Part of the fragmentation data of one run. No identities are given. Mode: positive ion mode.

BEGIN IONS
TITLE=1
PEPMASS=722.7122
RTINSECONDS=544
59.0640 13
369.3465 2
371.3631 1
425.3934 4
449.3578 2
449.3884 2
477.4015 2
575.5079 1
646.6429 2
686.6345 4
686.6624 2
705.5046 1
720.4237 1
722.7134 100
END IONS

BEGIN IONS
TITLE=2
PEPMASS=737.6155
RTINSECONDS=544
59.0633 4
179.0004 2
297.1510 2
353.2119 2
432.2839 8
563.4475 4
579.5405 6
619.5099 100
619.5649 3
684.5698 9
702.5792 20
719.6065 3
737.6149 71
END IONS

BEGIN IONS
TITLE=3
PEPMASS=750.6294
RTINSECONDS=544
135.1162 3
161.1318 2
221.0464 3
257.2215 6
319.2345 5
337.2341 2
369.3538 6
397.3821 62
697.5912 7
709.3806 10
715.5780 4
733.5148 11
750.6255 100
END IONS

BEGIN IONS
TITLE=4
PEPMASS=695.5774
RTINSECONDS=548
135.1162 1
147.1164 1
161.1304 1
215.1803 1
309.2393 5
327.2272 1
327.2508 7
369.3518 19
407.2567 2
407.2984 1
578.7303 1
579.5385 1
580.5377 40
695.5834 100
END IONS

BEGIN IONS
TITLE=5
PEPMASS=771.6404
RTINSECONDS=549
59.0642 5
259.2444 1
325.2120 6
343.2249 8
369.3494 2
403.2319 1
445.3700 2
656.5447 1
656.5790 1
706.4713 1
711.5261 1
711.5686 32
711.6182 2
712.5742 1
712.6204 2
713.5854 4
730.4331 2
769.1285 1
771.6415 100
END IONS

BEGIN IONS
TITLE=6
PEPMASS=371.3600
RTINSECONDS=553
81.0710 2
111.0451 2
114.9526 2
116.9683 50
123.1183 3
134.9792 5
135.1173 2
147.1182 4
148.1193 6
149.1225 2
150.1376 3
152.9866 2
162.1370 4
166.8432 3
184.8547 5
193.1920 3
195.0357 89
203.1769 2
230.2020 2
252.9538 3
259.2396 4
268.9472 10
274.2551 2
310.9976 11
329.0084 28
353.0328 2
369.3517 2
371.3583 100
END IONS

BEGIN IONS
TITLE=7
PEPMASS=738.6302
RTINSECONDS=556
59.0621 2
59.0719 1
181.0050 1
428.3680 1
433.2775 4
437.3559 2
440.3686 1
465.3949 2
467.3979 3
493.4320 11
495.4488 1
521.4567 5
549.4915 5
577.5182 5
580.5701 1
619.5039 1
703.5762 14
703.6144 4
721.5891 12
738.6254 100
END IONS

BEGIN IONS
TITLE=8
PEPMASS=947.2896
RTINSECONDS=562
59.0648 12
647.5917 5
708.0787 3
945.7547 34
947.2789 100
END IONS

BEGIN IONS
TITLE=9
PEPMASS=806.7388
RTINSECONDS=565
184.0738 7
237.0512 1
264.2683 14
280.2610 2
473.3309 1
502.4958 11
507.4367 1
509.4553 2
509.4898 1
533.4447 1
535.4557 1
547.4744 3
561.4898 2
575.5060 2
589.5113 1
589.5333 1
601.5207 1
623.4833 1
721.4785 1
743.4648 1
746.6240 3
747.5000 2
771.6495 2
788.5538 2
788.6696 3
788.6994 1
793.6491 1
806.7361 100
END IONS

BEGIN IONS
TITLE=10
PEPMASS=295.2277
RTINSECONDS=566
67.0578 2
71.0882 2
116.9686 58
121.1020 2
134.9771 7
135.1213 2
151.1114 4
152.9896 2
179.1430 9
195.0357 87
237.0831 100
277.2164 29
295.2283 6
END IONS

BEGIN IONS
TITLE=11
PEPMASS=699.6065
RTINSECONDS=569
97.1066 1
109.1006 2
135.1169 1
147.1149 1
147.1263 1
149.1337 3
161.1267 1
175.1067 1
179.1807 1
197.0820 2
203.1783 3
261.2481 2
271.2335 1
287.2671 2
299.2725 1
303.2331 7
317.2136 1
383.2936 2
395.3734 5
397.3829 41
464.3677 1
545.4954 1
571.5179 1
579.5331 13
601.5145 13
601.5381 3
601.5697 1
699.6100 100
END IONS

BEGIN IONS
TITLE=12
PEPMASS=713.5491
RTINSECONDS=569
123.1141 4
197.0791 100
237.1124 10
369.3534 12
397.3896 8
411.3323 13
439.3740 13
440.3787 22
467.3935 5
467.4155 14
496.4486 24
523.4785 24
580.5461 33
653.2921 5
653.4075 5
END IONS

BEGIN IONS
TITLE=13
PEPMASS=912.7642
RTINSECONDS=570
59.0637 1
195.0369 3
313.2727 1
337.2706 1
405.3222 1
451.3619 2
575.4872 1
575.5081 5
591.4988 10
595.2593 1
599.5015 8
600.5123 10
600.5351 1
601.5101 10
613.4876 2
614.4865 1
615.4913 3
615.5336 5
623.5038 1
639.4961 6
653.5582 1
817.6225 5
877.7224 2
894.7261 1
895.7287 7
895.7749 3
909.7933 1
912.7773 100
END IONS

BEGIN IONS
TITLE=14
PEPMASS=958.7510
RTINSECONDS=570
189.1701 1
361.2711 1
361.2883 1
463.3454 1
605.5562 3
613.4981 1
623.4988 2
637.4829 6
641.5215 1
645.4630 1
647.5039 20
649.5198 1
873.7095 1
941.7147 13
955.6779 1
958.7468 100
END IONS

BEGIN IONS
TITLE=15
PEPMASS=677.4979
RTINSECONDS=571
233.1545 2
249.1285 12
383.3688 2
579.5347 11
616.1766 1
616.2169 2
617.1793 24
617.2258 1
675.3708 2
677.4923 100
END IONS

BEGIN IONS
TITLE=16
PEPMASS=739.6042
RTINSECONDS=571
127.1097 3
343.2269 6
397.3795 2
437.3577 4
438.3613 4
439.3781 10
440.3827 6
465.3951 12
466.3921 9
466.4106 1
468.4143 4
469.3612 3
493.4217 5
494.4398 12
496.4332 2
521.4487 3
521.4772 2
522.4521 4
550.4894 7
552.5016 4
577.5289 5
578.5010 4
578.5213 10
681.5731 2
704.5688 3
737.2871 1
737.3361 5
739.6060 100
END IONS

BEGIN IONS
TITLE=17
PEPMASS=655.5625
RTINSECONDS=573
165.0861 5
177.0927 3
191.1090 5
195.0350 3
203.1202 3
217.1364 3
287.1605 2
427.3647 36
445.3706 27
445.3955 12
461.2562 5
655.5690 100
END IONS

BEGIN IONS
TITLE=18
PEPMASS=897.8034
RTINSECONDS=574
337.2697 2
575.4995 4
576.5125 8
597.4929 5
598.4890 6
599.5028 44
600.5051 100
601.5182 6
602.5230 6
613.4839 2
615.4983 4
624.5021 3
880.7443 42
END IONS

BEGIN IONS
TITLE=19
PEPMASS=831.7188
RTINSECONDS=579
59.0638 6
59.0737 1
184.0735 3
472.0595 1
491.4060 3
493.4261 3
495.4449 1
517.4160 3
519.4423 1
533.4500 1
534.4567 2
534.4930 1
551.4971 3
574.4938 2
575.5048 1
575.5173 3
601.5135 2
602.5054 2
648.5110 2
724.3531 1
771.4893 2
771.6715 1
784.4495 1
813.6766 2
814.7029 1
829.0814 1
829.1302 1
831.7228 100
END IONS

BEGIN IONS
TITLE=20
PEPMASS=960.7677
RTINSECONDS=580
337.2762 2
613.4828 5
615.5008 2
625.5209 1
639.5005 2
647.5031 8
649.5206 58
878.7314 2
925.7328 1
925.7849 3
943.7431 11
943.8083 2
960.7668 100
END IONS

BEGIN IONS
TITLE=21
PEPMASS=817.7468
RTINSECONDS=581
257.2096 2
263.2364 4
517.4276 8
518.4288 12
519.4407 64
520.4437 100
521.4573 7
522.4599 11
544.4428 3
545.4587 3
546.4577 6
548.4787 4
571.4706 3
572.4771 5
573.4885 3
574.4998 7
599.5042 25
600.5070 80
601.5195 5
602.5184 12
782.6725 3
800.6848 45
815.0751 2
815.1180 2
END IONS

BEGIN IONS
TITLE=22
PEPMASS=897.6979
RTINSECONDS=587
337.2685 1
571.4941 1
575.5083 1
576.5125 1
593.4579 2
597.4944 1
598.4899 1
599.5021 10
600.5069 19
601.5283 2
602.5230 4
603.5265 5
614.5107 1
615.5038 1
616.4924 1
617.5041 1
619.4756 1
623.5095 1
624.5109 1
643.4698 1
647.5206 1
879.7333 2
880.7430 9
891.7080 4
894.8638 1
897.6982 100
END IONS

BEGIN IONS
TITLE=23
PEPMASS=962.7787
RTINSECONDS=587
337.2718 1
339.2884 2
431.3122 2
432.3233 1
615.4960 2
621.4869 2
621.5124 1
623.5001 3
625.5176 17
627.5357 1
641.5178 3
647.5023 1
649.5204 6
651.5342 16
653.5542 1
675.5405 1
858.7072 2
860.6935 1
876.6793 1
877.7227 6
880.7501 3
902.6910 1
902.7135 1
904.7362 1
927.7925 2
942.7181 2
945.7516 5
962.7858 100
END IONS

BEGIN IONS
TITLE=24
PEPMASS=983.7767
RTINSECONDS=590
59.0644 1
601.5336 1
602.5252 1
603.5338 1
604.5361 1
621.4807 1
645.4965 1
846.5394 1
898.6932 11
898.7346 1
901.7202 5
923.5895 1
923.7123 21
925.7234 15
965.6937 1
965.8273 1
966.8381 1
980.5935 1
980.6642 1
983.7819 100
END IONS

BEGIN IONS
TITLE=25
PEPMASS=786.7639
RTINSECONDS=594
184.0732 100
264.2670 22
489.4062 7
502.3620 5
516.5165 18
516.5475 3
784.1089 9
786.7678 93
END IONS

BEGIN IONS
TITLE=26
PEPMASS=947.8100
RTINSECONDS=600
313.2525 7
337.2732 8
338.2767 10
597.4923 11
598.4953 28
599.5015 30
600.5061 58
601.5143 8
602.5179 5
622.5028 6
624.5037 20
625.5106 37
626.5188 30
648.5077 5
649.5187 40
650.5234 100
651.5434 7
652.5385 27
912.7446 7
930.7643 92
941.6909 5
END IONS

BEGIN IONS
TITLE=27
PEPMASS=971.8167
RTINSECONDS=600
203.1796 6
269.2268 5
270.2297 3
287.2379 5
288.2422 3
295.2433 4
313.2545 4
337.2741 15
338.2783 8
622.4964 3
623.5045 47
624.5072 87
625.5206 3
626.5250 5
648.5112 6
649.5200 47
650.5245 100
652.5439 4
673.5205 9
674.5248 21
936.7545 4
954.7656 44
968.7069 8
END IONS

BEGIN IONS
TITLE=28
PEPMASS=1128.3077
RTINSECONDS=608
184.0725 4
207.0337 2
221.0892 2
281.0530 3
295.1017 1
341.0251 2
355.0677 10
369.1090 2
429.0867 13
429.1138 2
503.0999 4
577.1166 2
603.5312 3
604.5529 4
828.7859 5
1111.2786 4
1128.3160 100
END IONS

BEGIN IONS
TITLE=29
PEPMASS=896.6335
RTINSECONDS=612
203.1788 4
269.2263 5
287.2368 7
313.2741 7
337.2732 6
549.4865 6
551.5048 2
575.5032 100
577.5179 5
597.4873 2
599.5035 28
623.5027 31
861.7332 2
879.7446 26
893.9233 3
END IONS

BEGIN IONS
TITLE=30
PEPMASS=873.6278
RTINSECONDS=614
263.2372 4
313.2732 2
573.4886 6
574.4920 9
575.5043 68
576.5083 100
577.5185 8
578.5233 12
599.5041 43
600.5084 79
601.5198 2
602.5222 4
838.7409 4
855.7437 4
856.7493 45
871.0067 3
END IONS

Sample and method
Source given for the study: Homo sapiens/Rattus norvegicus
This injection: method: QTOF positive mode
Data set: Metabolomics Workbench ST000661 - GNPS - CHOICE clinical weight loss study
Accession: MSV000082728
